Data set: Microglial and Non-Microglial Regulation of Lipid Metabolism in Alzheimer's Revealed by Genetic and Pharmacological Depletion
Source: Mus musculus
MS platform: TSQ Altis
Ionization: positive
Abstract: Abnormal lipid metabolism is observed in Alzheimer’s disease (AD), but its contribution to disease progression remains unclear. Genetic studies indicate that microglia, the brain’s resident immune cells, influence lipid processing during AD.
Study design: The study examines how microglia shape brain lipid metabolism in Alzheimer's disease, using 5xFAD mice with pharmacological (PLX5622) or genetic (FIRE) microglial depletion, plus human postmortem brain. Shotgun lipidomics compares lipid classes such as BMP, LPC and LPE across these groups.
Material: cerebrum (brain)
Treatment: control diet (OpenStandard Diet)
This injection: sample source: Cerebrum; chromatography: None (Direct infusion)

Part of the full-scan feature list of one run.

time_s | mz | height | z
341 | 845.5 | 2.9e5 | -
341 | 687.4 | 2.8e5 | -
341 | 980.6 | 2.3e5 | -
341 | 992.2 | 2.2e5 | -
341 | 855.5 | 3.1e5 | -
341 | 856.5 | 3.0e5 | -
341 | 733.5 | 2.8e5 | -
341 | 708.9 | 2.7e5 | -
341 | 699.5 | 2.7e5 | -
341 | 640.5 | 2.5e5 | -
341 | 647.1 | 2.3e5 | -
341 | 894.3 | 2.3e5 | -
342 | 752.6 | 6.4e5 | -
342 | 913.5 | 3.9e5 | -
342 | 837.6 | 3.6e5 | -
342 | 905.6 | 2.4e5 | -
342 | 951.7 | 2.4e5 | 1
342 | 639.3 | 2.3e5 | -
342 | 628.9 | 2.3e5 | -
342 | 726.0 | 2.3e5 | -
342 | 691.2 | 2.3e5 | -
342 | 714.7 | 2.3e5 | -
343 | 730.6 | 3.5e5 | -
343 | 711.5 | 3.1e5 | -
343 | 933.5 | 2.5e5 | 1
343 | 863.3 | 2.5e5 | -
343 | 857.1 | 2.3e5 | -
343 | 971.4 | 2.2e5 | -
344 | 877.7 | 2.7e5 | -
344 | 903.4 | 2.2e5 | -
344 | 928.2 | 2.2e5 | -
344 | 906.7 | 2.2e5 | -
344 | 675.9 | 2.2e5 | -
345 | 829.1 | 3.1e5 | -
345 | 827.2 | 2.9e5 | -
345 | 749.4 | 7.5e5 | -
345 | 747.9 | 3.9e5 | -
345 | 700.5 | 3.4e5 | -
346 | 707.6 | 4.0e5 | -
346 | 926.6 | 3.6e5 | -
346 | 623.2 | 3.6e5 | -
346 | 914.5 | 3.3e5 | -
346 | 749.7 | 3.1e5 | -
346 | 704.5 | 2.8e5 | -
346 | 624.0 | 2.7e5 | -
346 | 630.5 | 2.5e5 | -
346 | 729.9 | 2.4e5 | -
346 | 939.0 | 2.3e5 | -
346 | 943.2 | 2.3e5 | -
346 | 644.9 | 2.3e5 | -
347 | 822.9 | 4.3e5 | 1
347 | 936.5 | 4.2e5 | 1
347 | 895.7 | 2.6e5 | -
347 | 910.0 | 2.5e5 | -
347 | 615.5 | 2.5e5 | -
347 | 941.0 | 2.4e5 | -
347 | 646.6 | 2.4e5 | -
347 | 650.0 | 2.3e5 | -
347 | 686.9 | 2.2e5 | -
348 | 748.8 | 3.5e5 | -
348 | 853.4 | 2.8e5 | -
348 | 852.4 | 2.7e5 | -
348 | 733.0 | 2.3e5 | -
348 | 969.5 | 2.3e5 | -
349 | 673.3 | 3.8e5 | -
349 | 674.8 | 3.2e5 | -
349 | 864.7 | 2.9e5 | -
349 | 670.4 | 2.8e5 | -
349 | 883.1 | 2.4e5 | -
349 | 846.6 | 6.6e5 | -
349 | 867.7 | 2.3e5 | 1
350 | 925.7 | 2.4e5 | -
350 | 890.3 | 2.3e5 | -
351 | 938.0 | 3.3e5 | -
352 | 778.4 | 5.4e5 | -
352 | 887.6 | 2.8e5 | -
352 | 940.1 | 2.4e5 | -
352 | 929.9 | 2.4e5 | 1
353 | 890.5 | 3.2e5 | 1
353 | 711.0 | 3.1e5 | -
353 | 862.7 | 2.8e5 | -
353 | 944.8 | 2.4e5 | -
354 | 942.0 | 2.9e5 | -
354 | 942.6 | 2.7e5 | -
354 | 902.8 | 2.6e5 | 1
354 | 712.8 | 2.2e5 | -
354 | 845.8 | 2.8e5 | -
354 | 745.0 | 2.7e5 | -
354 | 623.4 | 2.6e5 | -
354 | 940.6 | 2.2e5 | -
355 | 858.4 | 2.4e5 | -
355 | 649.2 | 2.2e5 | -
356 | 746.0 | 3.5e5 | -
356 | 700.7 | 3.5e5 | -
356 | 874.6 | 2.8e5 | -
356 | 962.5 | 2.5e5 | -
356 | 728.1 | 2.5e5 | -
356 | 719.0 | 2.3e5 | -
357 | 647.5 | 3.0e5 | -
357 | 919.1 | 2.7e5 | -
357 | 651.0 | 2.4e5 | -
357 | 865.3 | 2.3e5 | -
357 | 649.7 | 2.2e5 | -
358 | 900.9 | 2.5e5 | -
358 | 885.1 | 2.5e5 | -
358 | 631.9 | 2.4e5 | -
358 | 748.3 | 3.8e5 | -
358 | 687.7 | 3.7e5 | -
358 | 689.4 | 2.6e5 | -
358 | 619.0 | 2.6e5 | -
358 | 911.9 | 2.4e5 | 1
358 | 633.7 | 2.3e5 | -
358 | 616.5 | 2.3e5 | -
358 | 948.7 | 2.3e5 | -
358 | 634.6 | 2.3e5 | -
358 | 934.7 | 2.3e5 | -
358 | 996.8 | 2.2e5 | -
359 | 748.0 | 3.4e5 | -
359 | 862.4 | 3.4e5 | -
359 | 621.4 | 2.7e5 | -
359 | 875.1 | 2.5e5 | -
359 | 718.3 | 2.3e5 | -
359 | 887.0 | 2.3e5 | -
359 | 965.6 | 2.3e5 | -
360 | 826.7 | 3.3e5 | -
360 | 706.7 | 3.0e5 | -
360 | 881.8 | 2.6e5 | -
360 | 946.1 | 2.4e5 | -
360 | 705.1 | 2.3e5 | -
360 | 719.5 | 2.3e5 | -
361 | 641.4 | 3.5e5 | 1
361 | 676.0 | 2.8e5 | -
361 | 939.7 | 2.5e5 | -
361 | 931.5 | 2.3e5 | -
362 | 660.7 | 3.2e5 | -
362 | 659.7 | 2.9e5 | -
362 | 831.0 | 2.9e5 | -
362 | 661.3 | 2.4e5 | -
362 | 869.5 | 2.3e5 | -
362 | 638.6 | 2.2e5 | -
362 | 859.6 | 4.6e5 | 1
362 | 854.6 | 4.2e5 | -
362 | 717.3 | 2.5e5 | -
363 | 674.7 | 3.5e5 | -
363 | 675.4 | 3.3e5 | -
363 | 995.5 | 3.2e5 | 1
363 | 994.7 | 3.0e5 | -
363 | 745.4 | 2.6e5 | -
363 | 844.4 | 2.5e5 | -
363 | 911.5 | 2.4e5 | -
363 | 893.5 | 2.3e5 | -
363 | 866.9 | 2.3e5 | -
364 | 879.6 | 2.7e5 | -
364 | 936.1 | 2.2e5 | -
364 | 966.1 | 2.2e5 | -
365 | 750.6 | 8.8e5 | 1
365 | 752.7 | 6.1e5 | -
365 | 637.3 | 4.0e5 | -
365 | 957.5 | 2.3e5 | -
365 | 905.6 | 2.2e5 | -
366 | 874.3 | 2.9e5 | -
366 | 884.1 | 2.4e5 | -
366 | 876.4 | 2.3e5 | -
366 | 702.4 | 2.3e5 | -
366 | 616.9 | 2.2e5 | -
367 | 938.6 | 2.5e5 | -
367 | 729.1 | 2.3e5 | -
367 | 853.4 | 2.2e5 | -
367 | 861.3 | 2.2e5 | -
368 | 730.3 | 2.6e5 | -
368 | 988.5 | 2.6e5 | -
368 | 828.1 | 2.3e5 | -
368 | 874.8 | 2.3e5 | -
369 | 900.6 | 3.8e5 | -
369 | 727.6 | 3.8e5 | -
369 | 902.4 | 3.5e5 | -
369 | 627.6 | 2.3e5 | -
369 | 917.4 | 2.3e5 | -
369 | 878.2 | 2.2e5 | -
370 | 711.0 | 3.3e5 | -
370 | 926.3 | 2.8e5 | 1
370 | 925.0 | 2.3e5 | -
370 | 823.0 | 5.0e5 | -
370 | 892.6 | 3.1e5 | -
370 | 620.5 | 2.5e5 | -
371 | 734.3 | 6.7e5 | -
371 | 623.4 | 4.6e5 | -
371 | 933.5 | 3.0e5 | -
371 | 704.3 | 2.5e5 | -
371 | 715.1 | 2.3e5 | -
371 | 958.7 | 2.3e5 | -
372 | 918.1 | 4.0e5 | -
372 | 749.3 | 3.4e5 | -
372 | 906.9 | 2.5e5 | -
373 | 871.6 | 4.3e5 | -
373 | 857.5 | 2.7e5 | -
373 | 868.0 | 2.3e5 | -
374 | 913.6 | 5.0e5 | -
374 | 750.1 | 3.5e5 | -
374 | 827.2 | 2.5e5 | -
374 | 623.0 | 2.5e5 | -
374 | 716.2 | 2.3e5 | -
374 | 890.1 | 2.3e5 | -
374 | 704.6 | 2.5e5 | -
374 | 874.5 | 2.4e5 | 1
374 | 830.2 | 2.3e5 | -
374 | 928.8 | 2.2e5 | -
374 | 887.8 | 2.2e5 | -
375 | 657.0 | 3.9e5 | -
375 | 887.5 | 2.4e5 | -
375 | 925.4 | 2.4e5 | -
376 | 778.9 | 5.4e5 | -
376 | 710.5 | 4.6e5 | -
376 | 678.8 | 3.1e5 | -
376 | 824.8 | 3.0e5 | -
376 | 945.6 | 2.8e5 | -
376 | 632.5 | 2.7e5 | -
376 | 750.8 | 2.7e5 | -
376 | 903.2 | 2.6e5 | -
376 | 603.5 | 2.3e5 | -
377 | 722.5 | 7.1e5 | -
377 | 846.6 | 4.2e5 | -
377 | 631.7 | 3.4e5 | -
377 | 960.4 | 2.3e5 | -
377 | 974.7 | 2.3e5 | -
377 | 934.5 | 2.2e5 | 1
378 | 772.9 | 3.0e5 | -
378 | 888.6 | 2.6e5 | -
378 | 732.5 | 5.1e5 | -
378 | 803.8 | 4.7e5 | -
378 | 748.6 | 4.3e5 | -
378 | 897.9 | 4.0e5 | -
378 | 731.6 | 3.7e5 | -
378 | 745.5 | 2.7e5 | -
378 | 744.6 | 2.7e5 | -
378 | 930.1 | 2.3e5 | -
379 | 710.2 | 3.2e5 | -
379 | 941.7 | 2.6e5 | -
379 | 727.0 | 2.3e5 | -
379 | 629.1 | 2.3e5 | -
379 | 976.6 | 2.2e5 | -
380 | 883.7 | 2.7e5 | -
380 | 827.1 | 2.5e5 | -
380 | 880.9 | 2.4e5 | -
381 | 712.0 | 3.9e5 | 1
381 | 611.4 | 3.3e5 | -
381 | 845.7 | 3.2e5 | -
381 | 650.9 | 2.3e5 | -
381 | 612.4 | 2.2e5 | -
381 | 713.7 | 2.2e5 | -
382 | 746.6 | 5.1e5 | -
382 | 629.6 | 4.3e5 | -
382 | 628.5 | 3.5e5 | -
382 | 651.5 | 2.8e5 | -
382 | 844.1 | 2.6e5 | -
382 | 987.3 | 2.9e5 | -
382 | 704.5 | 2.8e5 | -
382 | 732.2 | 2.4e5 | -
382 | 825.7 | 2.3e5 | -
383 | 700.1 | 2.7e5 | -
383 | 776.3 | 2.5e5 | -
383 | 633.3 | 2.3e5 | -
383 | 635.0 | 2.2e5 | -
384 | 875.6 | 2.8e5 | -
384 | 744.1 | 2.6e5 | -
384 | 895.5 | 2.5e5 | -
384 | 865.7 | 2.4e5 | -
384 | 887.4 | 2.3e5 | -
384 | 705.1 | 2.3e5 | -
384 | 648.0 | 2.2e5 | -
385 | 968.4 | 2.5e5 | -
385 | 675.7 | 2.4e5 | -
386 | 864.3 | 2.9e5 | -
386 | 998.0 | 2.8e5 | 1
386 | 655.5 | 2.5e5 | -
386 | 931.6 | 2.2e5 | -
386 | 858.5 | 2.7e5 | -
387 | 898.2 | 3.2e5 | -
387 | 896.6 | 2.8e5 | -
387 | 698.2 | 2.7e5 | -
388 | 915.0 | 3.6e5 | -
388 | 717.9 | 2.7e5 | -
388 | 912.8 | 2.5e5 | -
388 | 927.0 | 2.5e5 | -
388 | 917.3 | 2.4e5 | -
389 | 847.7 | 3.3e5 | -
389 | 779.0 | 2.8e5 | -
389 | 749.9 | 2.7e5 | -
389 | 886.6 | 2.6e5 | -
389 | 636.7 | 2.6e5 | -
389 | 907.2 | 2.5e5 | -
389 | 885.8 | 2.5e5 | -
389 | 845.3 | 2.4e5 | -
389 | 945.8 | 2.3e5 | -
390 | 828.7 | 3.5e5 | -
390 | 912.0 | 2.5e5 | -
390 | 993.7 | 3.8e5 | -
390 | 669.0 | 2.4e5 | -
390 | 990.0 | 2.4e5 | -
391 | 866.8 | 2.7e5 | -
391 | 902.0 | 2.4e5 | -
392 | 890.9 | 2.5e5 | 1
392 | 699.4 | 2.4e5 | -
392 | 893.1 | 2.3e5 | -
392 | 902.8 | 2.3e5 | -
392 | 935.2 | 2.2e5 | -
393 | 645.6 | 4.4e5 | -
393 | 863.6 | 2.6e5 | -
393 | 874.0 | 2.3e5 | -
394 | 913.8 | 5.8e5 | -
394 | 912.5 | 4.4e5 | -
394 | 911.6 | 3.7e5 | -
394 | 653.7 | 3.2e5 | -
394 | 706.3 | 2.6e5 | -
394 | 879.8 | 2.3e5 | -
394 | 749.2 | 3.3e5 | -
394 | 966.9 | 2.3e5 | -
394 | 865.2 | 2.2e5 | -
395 | 923.8 | 2.8e5 | -
395 | 922.8 | 2.5e5 | -
396 | 803.4 | 6.1e5 | -
396 | 674.7 | 3.3e5 | -
396 | 953.7 | 3.0e5 | -
396 | 831.0 | 2.7e5 | -
396 | 858.9 | 2.6e5 | -
396 | 884.3 | 2.5e5 | -
396 | 866.1 | 2.3e5 | -
397 | 631.3 | 3.6e5 | -
397 | 944.8 | 2.9e5 | -
398 | 669.0 | 2.2e5 | -
398 | 702.0 | 3.3e5 | -
398 | 601.2 | 3.0e5 | -
398 | 700.0 | 2.4e5 | -
398 | 861.3 | 2.3e5 | -
398 | 953.2 | 2.3e5 | -
398 | 862.1 | 2.3e5 | -
398 | 635.2 | 2.2e5 | -
399 | 749.5 | 3.8e5 | -
399 | 747.9 | 3.6e5 | -
399 | 651.7 | 3.4e5 | -
399 | 909.6 | 3.0e5 | -
399 | 837.6 | 2.8e5 | -
399 | 669.8 | 2.3e5 | -
399 | 869.3 | 2.2e5 | -
400 | 678.4 | 3.3e5 | -
400 | 910.5 | 3.2e5 | -
400 | 707.2 | 2.8e5 | -
400 | 941.3 | 2.8e5 | -
400 | 824.0 | 2.7e5 | -
400 | 675.7 | 2.3e5 | -
400 | 732.2 | 2.3e5 | -
401 | 667.5 | 3.6e5 | -
401 | 986.0 | 3.3e5 | -
401 | 984.9 | 3.2e5 | -
401 | 668.4 | 3.1e5 | -
401 | 986.7 | 2.2e5 | -
402 | 601.7 | 2.7e5 | -
402 | 945.2 | 2.3e5 | -
402 | 786.2 | 3.9e5 | -
402 | 918.9 | 2.9e5 | -
402 | 919.8 | 2.8e5 | -
402 | 927.7 | 2.6e5 | -
402 | 720.3 | 2.2e5 | -
404 | 751.4 | 3.2e5 | -
404 | 896.3 | 2.3e5 | -
405 | 864.6 | 2.6e5 | -
406 | 914.0 | 6.9e5 | -
406 | 966.2 | 2.9e5 | -
409 | 779.7 | 1.6e6 | -
410 | 689.3 | 2.5e5 | -
410 | 905.8 | 2.7e5 | -
410 | 882.4 | 2.3e5 | -
411 | 891.1 | 2.4e5 | -
412 | 724.3 | 6.4e5 | -
412 | 745.5 | 2.8e5 | -
414 | 828.5 | 3.4e5 | -
414 | 749.8 | 2.6e5 | -
414 | 652.9 | 2.4e5 | -
415 | 601.0 | 2.8e5 | -
417 | 888.5 | 2.3e5 | -
